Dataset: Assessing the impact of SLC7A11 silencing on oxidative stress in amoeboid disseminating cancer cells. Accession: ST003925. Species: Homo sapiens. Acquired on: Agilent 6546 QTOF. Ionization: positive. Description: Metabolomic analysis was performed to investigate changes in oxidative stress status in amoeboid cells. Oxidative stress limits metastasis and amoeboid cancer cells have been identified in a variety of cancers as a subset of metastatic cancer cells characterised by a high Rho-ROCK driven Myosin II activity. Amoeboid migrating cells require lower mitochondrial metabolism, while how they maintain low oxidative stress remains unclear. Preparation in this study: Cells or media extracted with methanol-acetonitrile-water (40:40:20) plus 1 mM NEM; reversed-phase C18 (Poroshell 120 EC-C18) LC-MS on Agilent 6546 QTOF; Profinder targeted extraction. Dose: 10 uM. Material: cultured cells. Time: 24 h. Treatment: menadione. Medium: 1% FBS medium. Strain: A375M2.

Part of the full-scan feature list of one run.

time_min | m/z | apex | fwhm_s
7.26 | 142.085 | 2.8e4 | 16
7.26 | 199.070 | 1.9e4 | 9
7.26 | 130.056 | 1.7e4 | 18
7.26 | 231.132 | 1.5e4 | 20
7.26 | 759.114 | 1.5e4 | 7
7.26 | 213.085 | 1.4e4 | 8
7.26 | 567.180 | 1.3e4 | 6
7.26 | 125.070 | 1.2e4 | 8
7.26 | 401.211 | 1.1e4 | 5
7.26 | 186.183 | 9.3e3 | 5
7.26 | 190.069 | 8.4e3 | 8
7.26 | 123.078 | 8.2e3 | 15
7.26 | 453.279 | 7.4e3 | 7
7.26 | 122.059 | 7.3e3 | 15
7.26 | 109.075 | 6.9e3 | 17
7.26 | 168.064 | 6.2e3 | 15
7.26 | 551.162 | 6.0e3 | 14
7.26 | 354.124 | 5.7e3 | 6
7.27 | 277.137 | 3.1e4 | 7
7.27 | 153.101 | 2.2e4 | 16
7.27 | 281.072 | 1.3e4 | 7
7.27 | 311.063 | 8.5e3 | 10
7.27 | 256.110 | 8.0e3 | 11
7.27 | 144.064 | 7.3e3 | 7
7.27 | 111.063 | 6.4e3 | 8
7.27 | 198.961 | 5.9e3 | 24
7.27 | 237.119 | 5.8e3 | 6
7.29 | 186.074 | 2.0e4 | 8
7.29 | 214.926 | 9.4e3 | 11
7.29 | 228.115 | 7.9e3 | 12
7.31 | 256.164 | 1.5e4 | 14
7.31 | 146.080 | 9.9e3 | 15
7.31 | 278.144 | 9.2e3 | 14
7.31 | 167.116 | 5.8e3 | 15
7.32 | 285.080 | 3.3e4 | 13
7.32 | 201.111 | 1.8e4 | 20
7.32 | 182.108 | 9.6e3 | 19
7.32 | 285.037 | 7.8e3 | 21
7.34 | 217.116 | 2.3e4 | 14
7.34 | 414.995 | 1.2e4 | 6
7.34 | 247.115 | 6.9e3 | 4
7.34 | 454.236 | 6.9e3 | 7
7.34 | 401.006 | 6.4e3 | 16
7.34 | 507.200 | 6.2e3 | 14
7.34 | 137.070 | 5.7e3 | 17
7.36 | 109.004 | 1.2e4 | 8
7.36 | 159.064 | 1.1e4 | 6
7.36 | 158.043 | 8.3e3 | 4
7.36 | 144.101 | 6.4e3 | 21
7.36 | 266.107 | 6.3e3 | 18
7.37 | 410.273 | 9.0e3 | 7
7.39 | 165.030 | 2.6e4 | 8
7.39 | 262.163 | 8.8e3 | 15
7.39 | 455.025 | 8.6e3 | 14
7.39 | 460.982 | 6.3e3 | 15
7.41 | 213.122 | 3.6e4 | 16
7.41 | 182.056 | 1.0e4 | 8
7.41 | 279.070 | 8.9e3 | 13
7.41 | 535.195 | 8.5e3 | 7
7.41 | 138.053 | 7.0e3 | 21
7.42 | 317.069 | 3.6e4 | 11
7.42 | 759.114 | 2.8e4 | 6
7.42 | 662.977 | 2.7e4 | 9
7.42 | 567.176 | 1.7e4 | 6
7.42 | 493.030 | 1.4e4 | 11
7.42 | 296.120 | 1.3e4 | 6
7.42 | 442.238 | 1.2e4 | 7
7.42 | 781.092 | 1.2e4 | 7
7.42 | 108.043 | 1.1e4 | 18
7.42 | 473.028 | 9.9e3 | 7
7.42 | 385.216 | 9.8e3 | 13
7.42 | 136.038 | 9.2e3 | 10
7.42 | 374.909 | 9.0e3 | 7
7.42 | 684.957 | 7.9e3 | 27
7.42 | 973.023 | 7.1e3 | 9
7.42 | 202.015 | 7.1e3 | 8
7.42 | 1069.160 | 6.5e3 | 4
7.42 | 957.053 | 6.0e3 | 8
7.44 | 376.145 | 2.9e4 | 8
7.44 | 471.038 | 2.0e4 | 8
7.44 | 508.996 | 1.7e4 | 28
7.44 | 148.059 | 1.4e4 | 12
7.44 | 249.052 | 1.4e4 | 8
7.44 | 291.099 | 1.1e4 | 13
7.44 | 589.166 | 1.1e4 | 6
7.44 | 186.057 | 1.1e4 | 6
7.44 | 700.925 | 8.3e3 | 12
7.44 | 797.061 | 8.2e3 | 7
7.44 | 324.114 | 8.0e3 | 7
7.44 | 765.128 | 6.6e3 | 6
7.44 | 194.102 | 6.5e3 | 8
7.44 | 605.130 | 5.8e3 | 6
7.46 | 497.164 | 2.1e4 | 5
7.46 | 524.962 | 1.4e4 | 17
7.46 | 354.163 | 1.3e4 | 8
7.46 | 293.042 | 9.6e3 | 42
7.46 | 115.085 | 6.3e3 | 28
7.47 | 300.153 | 1.2e4 | 10
7.47 | 262.114 | 7.8e3 | 6
7.47 | 232.079 | 7.3e3 | 6
7.47 | 112.075 | 5.9e3 | 11
7.49 | 243.132 | 2.2e4 | 14
7.49 | 199.142 | 8.1e3 | 7
7.49 | 122.080 | 6.0e3 | 16
7.51 | 624.944 | 9.6e3 | 17
7.51 | 401.200 | 8.4e3 | 15
7.52 | 218.046 | 2.8e4 | 8
7.52 | 153.994 | 2.1e4 | 16
7.52 | 160.074 | 1.8e4 | 8
7.52 | 172.005 | 7.8e3 | 16
7.54 | 124.074 | 3.6e4 | 7
7.54 | 169.132 | 2.1e4 | 7
7.54 | 122.095 | 1.6e4 | 8
7.54 | 271.211 | 1.3e4 | 8
7.54 | 545.119 | 7.9e3 | 11
7.54 | 198.140 | 7.2e3 | 9
7.54 | 339.199 | 7.2e3 | 8
7.56 | 198.072 | 2.4e4 | 6
7.56 | 192.011 | 8.8e3 | 17
7.56 | 113.070 | 8.2e3 | 9
7.57 | 529.152 | 2.3e4 | 6
7.57 | 225.121 | 1.0e4 | 7
7.57 | 110.066 | 7.1e3 | 27
7.57 | 265.047 | 6.9e3 | 17
7.57 | 328.098 | 6.2e3 | 16
7.59 | 286.174 | 3.2e4 | 7
7.59 | 136.061 | 1.3e4 | 30
7.59 | 269.147 | 9.3e3 | 8
7.59 | 374.914 | 8.9e3 | 11
7.59 | 402.148 | 7.9e3 | 6
7.59 | 721.081 | 7.6e3 | 11
7.59 | 304.094 | 6.2e3 | 12
7.59 | 429.242 | 5.9e3 | 11
7.61 | 346.122 | 6.8e3 | 12
7.61 | 110.030 | 6.6e3 | 9
7.61 | 420.189 | 6.6e3 | 10
7.61 | 247.127 | 6.4e3 | 6
7.61 | 154.085 | 5.6e3 | 7
7.64 | 216.194 | 1.2e4 | 11
7.66 | 252.169 | 1.7e4 | 6
7.66 | 180.929 | 1.3e4 | 24
7.66 | 190.025 | 1.2e4 | 7
7.66 | 266.185 | 1.2e4 | 6
7.66 | 495.325 | 1.1e4 | 5
7.66 | 137.985 | 8.4e3 | 7
7.66 | 136.930 | 7.3e3 | 25
7.66 | 392.299 | 6.7e3 | 5
7.67 | 448.982 | 3.3e4 | 15
7.67 | 319.025 | 2.1e4 | 7
7.67 | 428.284 | 1.7e4 | 17
7.67 | 298.868 | 1.2e4 | 24
7.67 | 433.006 | 6.9e3 | 15
7.67 | 430.239 | 6.7e3 | 5
7.67 | 646.923 | 5.8e3 | 9
7.69 | 218.053 | 1.3e4 | 5
7.69 | 470.963 | 9.1e3 | 8
7.69 | 303.047 | 8.6e3 | 15
7.69 | 109.942 | 7.9e3 | 24
7.69 | 254.046 | 6.7e3 | 6
7.69 | 604.788 | 5.8e3 | 35
7.71 | 419.187 | 2.7e4 | 11
7.72 | 102.925 | 2.6e4 | 35
7.72 | 214.926 | 1.4e4 | 15
7.72 | 140.949 | 8.8e3 | 27
7.72 | 497.163 | 7.9e3 | 5
7.72 | 218.888 | 7.1e3 | 40
7.74 | 198.072 | 2.8e4 | 10
7.74 | 116.940 | 2.3e4 | 37
7.74 | 428.826 | 1.8e4 | 36
7.74 | 117.930 | 9.0e3 | 18
7.74 | 265.146 | 7.7e3 | 8
7.74 | 429.206 | 6.5e3 | 14
7.76 | 236.898 | 3.1e4 | 25
7.76 | 418.239 | 1.4e4 | 9
7.76 | 271.211 | 1.1e4 | 10
7.76 | 374.902 | 8.9e3 | 33
7.76 | 200.138 | 8.0e3 | 8
7.76 | 239.965 | 7.2e3 | 36
7.76 | 294.103 | 5.9e3 | 18
7.77 | 246.933 | 8.5e3 | 31
7.79 | 186.074 | 1.3e4 | 10
7.79 | 122.069 | 6.8e3 | 16
7.79 | 252.132 | 6.7e3 | 10
7.81 | 325.068 | 8.7e3 | 10
7.81 | 252.863 | 6.3e3 | 24
7.82 | 167.080 | 2.6e4 | 11
7.82 | 196.124 | 2.3e4 | 8
7.82 | 503.207 | 1.2e4 | 7
7.82 | 477.006 | 1.1e4 | 11
7.82 | 630.986 | 8.5e3 | 10
7.82 | 116.069 | 7.2e3 | 7
7.82 | 168.064 | 6.6e3 | 14
7.82 | 492.972 | 6.6e3 | 11
7.82 | 122.059 | 6.1e3 | 9
7.82 | 652.968 | 5.9e3 | 10
7.84 | 142.085 | 3.5e4 | 10
7.84 | 455.026 | 2.9e4 | 10
7.84 | 169.132 | 2.6e4 | 10
7.84 | 217.103 | 2.2e4 | 13
7.84 | 279.064 | 1.2e4 | 10
